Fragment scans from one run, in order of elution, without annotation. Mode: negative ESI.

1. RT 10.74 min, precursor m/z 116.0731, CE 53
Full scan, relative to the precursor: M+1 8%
66.8451   20
69.2324   19
74.5098   20
116.0731   100

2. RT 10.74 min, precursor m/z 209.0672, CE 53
57.3883   16
61.8449   17
62.3829   16
63.0798   18
68.7426   17
76.2485   17
80.3330   18
91.9901   100
108.5052   19
110.6578   18
125.5018   17
164.5380   19

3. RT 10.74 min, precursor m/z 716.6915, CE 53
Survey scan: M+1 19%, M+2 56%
91.9905   100
128.9614   38
161.0222   29
598.4106   34

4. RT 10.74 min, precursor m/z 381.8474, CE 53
85.0600   73
91.9912   86
119.1281   78
220.7501   91
313.8330   87
351.9956   100

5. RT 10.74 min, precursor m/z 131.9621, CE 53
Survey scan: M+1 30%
58.8466   93
59.8157   89
67.2108   90
68.6426   93
70.2197   83
73.9205   100
77.4016   85
78.5684   87

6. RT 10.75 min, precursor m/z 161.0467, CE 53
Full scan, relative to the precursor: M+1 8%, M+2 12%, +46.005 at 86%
51.3080   83
67.8422   91
79.2335   84
116.3124   100
130.6315   94
148.0675   96
156.8053   93

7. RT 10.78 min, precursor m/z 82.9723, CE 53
61.6889   100

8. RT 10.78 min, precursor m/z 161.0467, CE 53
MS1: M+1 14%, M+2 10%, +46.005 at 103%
60.0031   35
85.0366   53
91.9914   100
93.9043   44

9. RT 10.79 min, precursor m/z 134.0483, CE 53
55.0598   21
82.0943   18
91.9905   34
92.0264   36
107.0376   50
134.0486   100

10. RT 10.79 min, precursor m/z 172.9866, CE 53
50.5572   26
52.7675   25
54.4978   26
54.7001   27
80.3358   29
89.0253   100
91.9920   34

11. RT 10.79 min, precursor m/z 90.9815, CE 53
56.5145   97
66.3102   85
67.5708   96
76.9598   89
89.0771   100

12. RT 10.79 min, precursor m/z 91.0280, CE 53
53.1282   94
56.1186   100
71.1192   99

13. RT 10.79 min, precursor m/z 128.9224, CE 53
57.3320   29
61.1261   35
74.3311   42
83.2345   49
91.9936   100
102.6515   39
102.8421   34

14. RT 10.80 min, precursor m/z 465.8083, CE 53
55.4878   76
65.0663   85
66.1455   80
123.6053   86
140.6214   90
152.7673   91
289.5999   99
374.2990   100

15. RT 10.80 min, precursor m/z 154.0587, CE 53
50.4521   58
52.5006   65
60.2848   65
75.5279   67
75.6459   69
84.5959   73
91.9897   100
130.8491   74

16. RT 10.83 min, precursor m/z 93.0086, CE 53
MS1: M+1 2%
51.9513   86
61.2520   80
91.0073   100

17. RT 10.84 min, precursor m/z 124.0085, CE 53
53.6075   3
62.9644   4
79.9578   100
82.7829   4
94.2016   4
109.1892   4
124.0090   31

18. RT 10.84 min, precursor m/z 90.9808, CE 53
65.4052   100
71.8694   77

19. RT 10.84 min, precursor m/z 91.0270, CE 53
57.3622   100
58.2841   92
79.6138   100

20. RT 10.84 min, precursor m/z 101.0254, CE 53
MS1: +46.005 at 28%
53.6631   81
73.0298   100
90.6866   87

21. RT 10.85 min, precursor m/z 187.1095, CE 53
50.1377   64
51.8232   68
57.4453   77
67.8733   88
77.2885   83
123.3284   93
129.0594   100
154.7678   92

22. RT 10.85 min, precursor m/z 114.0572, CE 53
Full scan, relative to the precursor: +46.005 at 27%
50.9201   28
55.1649   23
56.2937   24
67.3501   25
67.4261   29
112.1829   35
114.0575   100

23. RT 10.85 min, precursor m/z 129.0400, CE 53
50.0425   65
56.0926   73
59.1724   89
62.0560   86
91.9906   100

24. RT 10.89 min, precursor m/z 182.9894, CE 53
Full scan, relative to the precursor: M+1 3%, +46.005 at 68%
68.9958   100
112.9871   23

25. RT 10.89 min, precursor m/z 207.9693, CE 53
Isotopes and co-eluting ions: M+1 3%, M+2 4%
79.9578   100
106.9818   1
124.0088   36

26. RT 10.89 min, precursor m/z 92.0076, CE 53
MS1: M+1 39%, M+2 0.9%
55.1878   100
87.6625   95

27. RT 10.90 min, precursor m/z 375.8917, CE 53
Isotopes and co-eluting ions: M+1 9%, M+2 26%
79.9577   100
91.9887   5
91.9939   3
124.0087   39

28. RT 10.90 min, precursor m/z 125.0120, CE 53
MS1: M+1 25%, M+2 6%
79.9577   100
80.9572   30
80.9621   5
91.9897   2
91.9949   2
125.0131   22

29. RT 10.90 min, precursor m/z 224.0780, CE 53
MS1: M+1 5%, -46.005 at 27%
54.9936   41
55.4643   41
62.3666   46
91.9902   100
105.0209   52
108.7560   59
109.5203   55
118.6119   53

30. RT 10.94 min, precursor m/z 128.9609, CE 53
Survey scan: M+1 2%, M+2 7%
51.8385   75
97.7262   97
117.4381   89
125.1519   100

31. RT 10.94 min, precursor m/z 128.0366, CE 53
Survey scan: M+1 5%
83.9532   11
83.9580   16
91.9895   13
93.0365   6
111.8940   7
128.0368   100

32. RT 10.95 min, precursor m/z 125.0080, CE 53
79.9577   100
80.9572   28
80.9619   4

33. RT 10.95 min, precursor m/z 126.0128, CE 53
81.9536   100
81.9612   15
126.0131   5

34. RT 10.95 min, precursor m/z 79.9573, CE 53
51.6504   7
51.7991   6
61.8392   7
79.9579   100

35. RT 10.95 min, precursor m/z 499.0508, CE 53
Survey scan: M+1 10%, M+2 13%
79.9577   100
80.9656   1
106.9820   2
124.0088   60
249.0226   3

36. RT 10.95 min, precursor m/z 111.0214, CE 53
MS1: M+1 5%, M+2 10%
50.7718   10
50.8055   10
57.7935   11
66.8683   11
99.7928   12
102.3583   13
102.3814   12
111.0216   100

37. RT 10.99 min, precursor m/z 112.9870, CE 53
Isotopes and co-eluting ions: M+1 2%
51.3841   3
55.8403   3
57.8140   3
66.2277   3
68.9958   100
91.9933   5
112.9872   3

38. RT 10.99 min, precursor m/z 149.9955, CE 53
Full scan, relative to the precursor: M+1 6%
75.9872   48
91.9920   100
95.9551   56
135.1549   49

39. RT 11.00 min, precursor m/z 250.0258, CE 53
79.9578   100
80.9573   13
124.0087   18
125.0131   11

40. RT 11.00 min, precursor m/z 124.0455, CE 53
79.9578   100

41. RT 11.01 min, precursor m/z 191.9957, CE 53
53.0793   6
71.0229   9
79.1097   8
79.9577   100
91.9922   11
124.0088   32
173.0612   8

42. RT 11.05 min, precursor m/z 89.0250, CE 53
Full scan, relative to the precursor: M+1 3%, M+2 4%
55.4698   2
62.7556   1
63.5550   2
66.8097   2
67.1231   2
71.0140   3
78.1214   2
89.0251   100

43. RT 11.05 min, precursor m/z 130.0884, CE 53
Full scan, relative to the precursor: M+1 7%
60.0801   14
63.9799   14
64.0298   16
78.0581   14
91.9889   47
91.9949   34
95.0339   15
113.9022   17
128.0370   23
130.0885   100

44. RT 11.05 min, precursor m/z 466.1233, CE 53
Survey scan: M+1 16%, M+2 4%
79.9577   100
124.0088   31
466.1254   2

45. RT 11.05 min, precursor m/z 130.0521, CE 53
55.0094   15
128.0368   42
130.0524   100

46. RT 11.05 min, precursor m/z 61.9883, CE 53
61.9883   100

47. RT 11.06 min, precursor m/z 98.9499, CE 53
51.1897   4
64.6249   4
76.9182   4
82.9545   19
98.9500   100

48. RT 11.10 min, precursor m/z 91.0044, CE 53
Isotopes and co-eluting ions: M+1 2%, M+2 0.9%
60.3136   97
76.2561   100

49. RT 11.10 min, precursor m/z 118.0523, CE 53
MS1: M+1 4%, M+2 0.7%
72.0093   49
74.0250   100
118.0524   31

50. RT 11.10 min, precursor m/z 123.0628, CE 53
75.0130   36
77.0288   100
90.9286   5
91.9872   10
91.9933   20
123.0631   32

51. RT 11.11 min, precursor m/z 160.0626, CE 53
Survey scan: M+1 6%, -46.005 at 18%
70.0990   37
91.9888   100
91.9937   55
116.0732   68
142.0529   60
160.0629   99

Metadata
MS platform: Thermo Q Exactive Orbitrap
Preparation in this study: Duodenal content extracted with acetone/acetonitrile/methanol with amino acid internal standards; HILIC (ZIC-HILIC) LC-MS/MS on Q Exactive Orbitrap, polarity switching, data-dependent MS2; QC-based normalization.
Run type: pooled QC
Sample: chromatography: HILIC; Merck SeQuant ZIC-HILIC (150 x 2.1 mm, 5 µm); material: Duodenum; treatment group: Quality Control; sample source: Quality Control
Dataset: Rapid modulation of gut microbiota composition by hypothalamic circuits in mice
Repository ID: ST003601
